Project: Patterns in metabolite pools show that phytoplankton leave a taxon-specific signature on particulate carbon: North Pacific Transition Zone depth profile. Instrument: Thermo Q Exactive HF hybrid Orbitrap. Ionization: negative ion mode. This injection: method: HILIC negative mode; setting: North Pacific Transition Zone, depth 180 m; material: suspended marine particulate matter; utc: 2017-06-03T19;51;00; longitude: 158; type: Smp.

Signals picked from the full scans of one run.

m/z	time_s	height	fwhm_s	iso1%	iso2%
122.967	849	1.1e5	23	-	-
60.957	850	2.7e5	20	-	-
138.019	850	1.5e5	29	-	-
168.050	850	1.2e5	19	-	-
312.012	850	1.0e5	4	-	-
199.170	850	9.0e4	10	-	-
222.915	851	3.3e5	54	-	-
116.906	851	1.7e5	12	-	-
226.054	851	1.4e5	16	-	-
249.971	851	1.2e5	7	-	-
143.071	851	1.0e5	17	-	-
101.023	852	2.7e5	47	-	-
60.980	852	2.2e5	10	-	-
61.005	852	2.0e5	10	-	-
262.908	852	1.8e5	58	-	-
237.125	852	1.2e5	20	-	-
151.039	852	6.4e4	6	-	-
131.036	853	1.5e5	5	-	-
166.957	854	1.4e5	27	-	-
102.055	854	8.4e4	8	-	-
127.896	855	2.9e5	208	-	-
101.060	855	2.5e5	47	-	-
129.091	857	1.8e5	37	-	-
206.047	857	1.6e5	47	-	-
184.007	858	9.0e4	8	-	-
74.961	859	1.4e5	14	-	-
111.019	859	8.2e4	8	-	-
100.985	860	3.3e5	80	-	-
328.880	860	1.4e5	24	-	-
162.960	861	3.2e5	58	-	-
60.975	862	1.7e5	4	-	-
122.035	862	1.4e5	16	-	-
312.012	862	9.7e4	9	-	-
60.974	863	2.3e5	21	-	-
61.009	863	2.1e5	12	-	-
225.796	863	1.7e5	93	-	-
350.868	863	1.5e5	19	-	-
82.040	863	1.4e5	15	-	-
227.562	864	2.0e5	8	-	-
61.004	864	1.6e5	12	-	-
60.947	865	3.9e5	35	-	-
180.926	865	1.7e5	7	-	-
116.928	866	2.7e5	10	-	-
228.932	866	2.1e5	16	-	-
117.018	866	1.5e5	21	-	-
134.894	866	1.5e5	4	-	-
80.011	866	1.2e5	12	-	-
158.008	866	8.7e4	10	-	-
167.057	867	1.3e5	70	-	-
256.891	867	1.1e5	10	-	-
105.935	867	1.0e5	7	-	-
159.067	867	9.2e4	10	-	-
214.833	868	3.6e5	73	-	-
135.944	868	2.0e5	23	-	-
156.943	869	3.5e5	61	-	-
120.056	869	2.2e5	7	-	-
165.019	870	1.3e5	20	-	-
118.903	870	1.1e5	27	-	-
88.003	871	1.0e5	14	-	-
92.024	872	3.0e5	7	-	-
367.037	872	2.9e5	12	-	-
148.051	872	2.8e5	9	-	-
136.051	872	1.9e5	21	-	-
61.009	872	1.7e5	6	-	-
124.051	872	1.7e5	6	-	-
134.035	872	1.5e5	10	-	-
95.024	872	1.2e5	8	-	-
88.987	873	1.3e5	18	-	-
60.957	874	2.6e5	9	-	-
91.029	875	3.3e5	13	-	-
218.905	877	2.2e5	5	-	-
850.840	878	4.4e5	13	-	-
195.630	878	3.1e5	24	-	-
97.965	881	4.7e5	11	-	-
61.027	882	3.2e5	17	-	-
392.859	882	3.2e5	19	-	-
194.229	883	3.8e5	14	-	-
197.922	884	3.1e5	5	-	-
96.994	885	4.4e5	20	-	-
174.937	892	3.0e5	11	-	-
283.265	892	2.5e5	8	-	-
314.145	893	2.1e5	10	-	-
255.233	894	3.8e5	38	-	-
61.027	896	4.1e5	58	-	-
97.047	896	3.6e5	18	-	-
87.044	902	2.7e5	19	-	-
116.934	903	4.8e5	147	-	-
91.029	903	4.0e5	7	-	-
218.905	904	2.7e5	7	-	-
60.975	904	1.9e5	7	-	-
96.995	904	2.1e5	6	-	-
174.937	907	2.6e5	12	-	-
89.023	907	1.9e5	9	-	-
314.144	907	1.6e5	8	-	-
60.957	908	3.7e5	45	-	-
406.016	908	2.2e5	10	-	-
120.056	915	3.8e5	10	-	-
97.009	915	3.5e5	8	-	-
123.056	915	3.3e5	8	-	-
116.906	916	1.4e5	10	-	-
249.977	917	2.0e5	152	-	-
61.004	918	3.9e5	11	-	-
61.027	918	2.5e5	12	-	-
171.139	919	1.8e5	6	-	-
308.049	920	3.2e5	39	-	-
61.017	920	2.8e5	10	-	-
227.563	920	2.5e5	12	-	-
60.979	920	2.0e5	27	-	-
216.831	921	1.8e5	9	-	-
232.875	921	1.7e5	18	-	-
88.003	923	1.3e5	20	-	-
98.968	924	1.7e5	13	-	-
121.051	928	1.9e5	14	-	-
171.139	928	1.5e5	42	-	-
227.562	929	2.2e5	20	-	-
118.040	929	2.1e5	9	-	-
149.009	929	1.3e5	33	-	-
60.957	930	3.6e5	52	-	-
98.973	931	1.9e5	41	-	-
116.928	931	1.7e5	9	-	-
61.027	932	3.1e5	5	-	-
85.028	932	1.1e5	7	-	-
82.029	933	2.7e5	12	-	-
143.071	933	1.2e5	26	-	-
61.005	935	1.6e5	23	-	-
116.906	935	1.2e5	15	-	-
145.051	936	4.9e5	4	-	-
68.013	936	4.5e5	6	-	-
92.024	936	4.1e5	7	-	-
148.051	936	4.0e5	9	-	-
136.051	936	3.7e5	4	-	-
157.051	936	2.3e5	6	-	-
81.045	936	2.2e5	17	-	-
111.055	936	2.0e5	9	-	-
82.040	936	1.9e5	9	-	-
125.035	936	1.4e5	9	-	-
226.054	936	1.2e5	6	-	-
97.972	937	2.5e5	18	-	-
86.024	937	1.8e5	7	-	-
227.557	938	2.1e5	22	-	-
74.024	938	1.5e5	26	-	-
132.867	941	2.8e5	47	-	-
138.019	941	1.2e5	13	-	-
348.870	942	4.3e5	44	-	-
133.051	943	2.7e5	11	-	-
91.029	944	4.6e5	7	-	-
92.024	944	4.3e5	10	-	-
148.051	944	3.7e5	12	-	-
120.056	944	3.6e5	14	-	-
122.035	944	3.3e5	11	-	-
131.035	944	3.2e5	13	-	-
130.040	944	3.2e5	13	-	-
163.062	944	3.0e5	16	-	-
134.035	944	3.0e5	10	-	-
159.067	944	2.7e5	13	-	-
171.067	944	2.3e5	13	-	-
105.045	944	2.2e5	29	-	-
150.067	944	2.1e5	14	-	-
98.024	944	1.9e5	28	-	-
450.792	945	1.3e5	20	-	-
116.928	945	1.3e5	6	-	-
134.864	946	2.2e5	5	-	-
223.798	946	2.0e5	49	-	-
101.035	947	1.7e5	25	-	-
60.974	947	1.7e5	16	-	-
157.015	947	1.3e5	4	-	-
65.013	949	4.5e5	7	-	-
139.006	949	3.8e5	76	-	-
95.024	949	2.7e5	12	-	-
82.040	949	2.4e5	12	-	-
124.051	949	2.1e5	14	-	-
97.040	949	1.4e5	6	-	-
97.009	949	1.1e5	5	-	-
108.019	950	2.4e5	15	-	-
107.024	950	2.3e5	11	-	-
111.055	950	1.9e5	11	-	-
86.024	950	1.8e5	7	-	-
85.028	950	1.1e5	9	-	-
96.714	951	1.0e5	10	-	-
61.009	952	1.5e5	10	-	-
456.810	953	1.6e5	21	-	-
129.091	955	1.8e5	40	-	-
116.906	955	1.2e5	6	-	-
214.833	956	3.6e5	69	-	-
221.801	956	1.4e5	31	-	-
412.845	957	1.9e5	73	-	-
157.015	957	1.3e5	10	-	-
96.909	958	8.5e4	7	-	-
60.978	959	1.3e5	7	-	-
216.831	960	1.5e5	52	-	-
91.039	960	1.0e5	9	-	-
98.024	962	1.5e5	7	-	-
118.903	962	1.1e5	8	-	-
134.035	963	2.2e5	7	-	-
60.980	963	2.2e5	22	-	-
163.062	963	1.9e5	5	-	-
107.043	965	1.4e5	7	-	-
130.040	965	1.3e5	7	-	-
159.893	966	1.5e5	16	-	-
406.016	966	1.3e5	28	-	-
213.073	968	1.2e5	7	-	-
162.893	969	2.8e5	26	-	-
97.963	969	1.0e5	4	-	-
60.957	970	3.6e5	44	-	-
88.003	970	1.4e5	36	-	-
319.808	970	1.3e5	10	-	-
61.018	971	4.3e5	11	-	-
61.003	971	2.9e5	16	-	-
160.892	971	1.4e5	18	-	-
314.830	971	1.4e5	11	-	-
164.895	971	1.2e5	6	-	-
60.974	972	2.0e5	23	-	-
163.062	972	2.0e5	13	-	-
61.010	972	1.9e5	31	-	-
156.894	972	1.3e5	19	-	-
136.051	973	4.2e5	5	-	-
92.024	973	4.0e5	8	-	-
134.035	973	2.7e5	9	-	-
95.024	973	2.5e5	9	-	-
124.051	973	2.3e5	8	-	-
105.045	973	2.2e5	13	-	-
175.062	973	1.9e5	17	-	-
232.875	973	1.5e5	19	-	-
320.828	973	1.5e5	31	-	-
138.019	973	1.2e5	7	-	-
276.843	976	1.6e5	29	-	-
107.933	976	8.4e4	8	-	-
131.036	978	4.0e5	7	-	-
148.051	978	3.9e5	10	-	-
130.040	978	3.4e5	7	-	-
118.040	978	3.3e5	7	-	-
121.051	978	2.7e5	14	-	-
157.051	978	2.6e5	7	-	-
159.067	978	1.9e5	7	-	-
157.015	978	1.4e5	29	-	-
97.963	978	1.2e5	14	-	-
171.067	979	2.3e5	7	-	-
96.941	979	8.5e4	7	-	-
134.894	980	4.1e5	50	-	-
60.979	980	1.7e5	21	-	-
61.008	981	2.0e5	30	-	-
226.054	983	1.4e5	29	-	-
112.998	983	9.4e4	8	-	-
61.036	983	3.8e5	20	-	-
132.867	983	8.5e4	8	-	-
64.000	984	1.5e5	8	-	-
98.024	985	1.5e5	25	-	-
98.973	985	1.3e5	16	-	-
61.017	986	4.4e5	5	-	-
259.840	986	4.0e5	30	-	-
110.035	987	1.4e5	8	-	-
213.073	987	1.1e5	6	-	-
136.891	988	1.7e5	50	-	-
60.974	989	1.7e5	11	-	-
159.067	989	1.2e5	6	-	-
196.885	990	4.3e5	57	-	-
61.027	992	3.6e5	49	-	-
450.792	992	2.3e5	28	-	-
254.857	992	1.6e5	9	-	-
60.870	994	4.6e5	14	-	-
406.016	994	1.5e5	20	-	-
213.073	997	1.2e5	11	-	-
61.027	998	3.2e5	16	-	-
86.024	998	1.4e5	13	-	-
434.827	999	2.5e5	58	-	-
171.139	999	1.4e5	34	-	-
132.867	999	8.2e4	12	-	-
159.067	1000	2.1e5	13	-	-
179.882	1000	1.9e5	8	-	-
199.170	1000	1.5e5	10	-	-
81.045	1001	1.2e5	19	-	-
338.855	1001	1.0e5	5	-	-
68.013	1002	2.7e5	5	-	-
129.055	1002	2.2e5	55	-	-
570.740	1002	1.3e5	8	-	-
111.019	1002	1.1e5	12	-	-
97.963	1002	8.5e4	8	-	-
148.051	1004	3.6e5	10	-	-
92.024	1004	2.6e5	10	-	-
149.046	1004	1.4e5	10	-	-
93.008	1004	1.4e5	8	-	-
125.035	1004	9.9e4	11	-	-
91.029	1005	4.4e5	9	-	-
105.045	1005	2.9e5	38	-	-
131.035	1005	2.8e5	10	-	-
134.035	1005	2.7e5	13	-	-
130.040	1005	2.7e5	13	-	-
120.056	1005	2.4e5	11	-	-
157.051	1005	2.4e5	9	-	-
99.925	1005	2.3e5	34	-	-
171.067	1005	2.3e5	10	-	-
133.051	1005	1.4e5	13	-	-
186.078	1005	1.4e5	12	-	-
82.029	1006	2.0e5	15	-	-
61.009	1006	1.9e5	31	-	-
162.893	1006	9.2e4	8	-	-
227.560	1007	2.4e5	34	-	-
97.958	1008	3.2e5	57	-	-
124.051	1008	1.5e5	30	-	-
118.903	1010	1.6e5	27	-	-
91.039	1010	1.1e5	10	-	-
226.054	1015	1.2e5	20	-	-
60.974	1016	2.0e5	27	-	-
98.973	1016	1.2e5	24	-	-
61.017	1018	3.5e5	14	-	-
68.013	1018	2.5e5	17	-	-
143.915	1018	1.8e5	28	-	-
117.928	1018	1.7e5	37	-	-
117.018	1018	1.7e5	7	-	-
111.055	1019	1.3e5	8	-	-
427.998	1019	9.5e4	9	-	-
60.979	1020	2.4e5	10	-	-
61.005	1020	2.2e5	18	-	-
82.040	1020	2.0e5	29	-	-
116.934	1021	4.7e5	71	-	-
406.016	1021	1.3e5	11	-	-
171.067	1023	2.2e5	21	-	-
158.008	1023	1.1e5	8	-	-
97.040	1024	1.3e5	13	-	-
118.040	1025	3.0e5	11	-	-
133.051	1025	2.6e5	18	-	-
130.040	1025	2.6e5	20	-	-
61.009	1025	2.3e5	20	-	-
159.067	1025	2.2e5	15	-	-
157.051	1025	1.8e5	8	-	-
232.875	1026	2.6e5	27	-	-
171.139	1026	1.8e5	86	-	-
213.073	1027	1.0e5	7	-	-
227.561	1028	2.1e5	16	-	-
81.045	1028	1.3e5	14	-	-
132.867	1028	1.3e5	31	-	-
218.905	1029	2.1e5	86	-	-
195.927	1029	1.2e5	11	-	-
88.003	1030	1.7e5	38	-	-
223.798	1031	1.7e5	14	-	-
116.906	1031	1.4e5	14	-	-
114.019	1031	1.3e5	8	-	-
358.842	1032	1.7e5	32	-	-
221.801	1032	1.3e5	29	-	-
150.067	1033	1.8e5	15	-	-
260.874	1033	1.3e5	42	-	-
162.893	1033	8.1e4	7	-	-
61.018	1033	4.1e5	8	-	-
111.055	1034	1.6e5	8	-	-
149.009	1036	2.5e5	39	-	-
98.024	1036	1.7e5	31	-	-
346.873	1038	4.2e5	32	-	-
348.870	1038	3.4e5	22	-	-
212.835	1038	3.1e5	45	-	-
61.004	1038	2.0e5	9	-	-
339.905	1039	3.7e5	41	-	-
107.024	1039	1.7e5	13	-	-
92.024	1040	4.1e5	5	-	-
120.056	1040	3.2e5	5	-	-
68.013	1040	3.2e5	18	-	-
121.051	1040	2.9e5	15	-	-
123.055	1040	2.9e5	5	-	-
134.035	1040	2.9e5	27	-	-
110.035	1040	2.7e5	22	-	-
352.825	1040	2.2e5	59	-	-
81.045	1040	2.1e5	10	-	-
82.040	1040	2.1e5	17	-	-
97.040	1040	1.5e5	15	-	-
125.035	1040	1.3e5	10	-	-
61.027	1041	3.5e5	42	-	-
199.170	1042	9.0e4	13	-	-
61.008	1043	2.1e5	43	-	-
196.931	1043	1.3e5	20	-	-
79.956	1044	1.1e5	9	-	-
60.957	1045	3.4e5	34	-	-
91.039	1045	1.3e5	25	-	-
195.927	1045	1.3e5	22	-	-
117.018	1045	1.3e5	11	-	-
158.008	1045	1.1e5	10	-	-
374.807	1046	1.6e5	41	-	-
157.051	1046	1.3e5	13	-	-
134.864	1046	1.1e5	8	-	-
406.017	1048	9.2e4	14	-	-
472.774	1049	1.8e5	34	-	-
216.830	1049	1.6e5	42	-	-
116.906	1049	1.3e5	15	-	-
103.039	1050	3.7e5	104	-	-
456.809	1050	2.4e5	111	-	-
162.067	1051	1.1e5	11	-	-
294.849	1051	1.1e5	8	-	-
227.557	1053	2.2e5	49	-	-
68.013	1054	4.3e5	4	-	-
82.029	1054	4.1e5	8	-	-
81.045	1054	2.7e5	5	-	-
95.024	1054	2.2e5	26	-	-
107.024	1054	1.8e5	8	-	-
98.024	1054	1.5e5	16	-	-
121.040	1054	1.4e5	6	-	-
110.035	1054	1.4e5	23	-	-
114.019	1054	1.1e5	8	-	-
92.024	1055	3.3e5	5	-	-
108.019	1055	1.5e5	7	-	-
91.039	1058	1.1e5	4	-	-
61.017	1059	4.5e5	12	-	-
130.040	1059	2.2e5	11	-	-
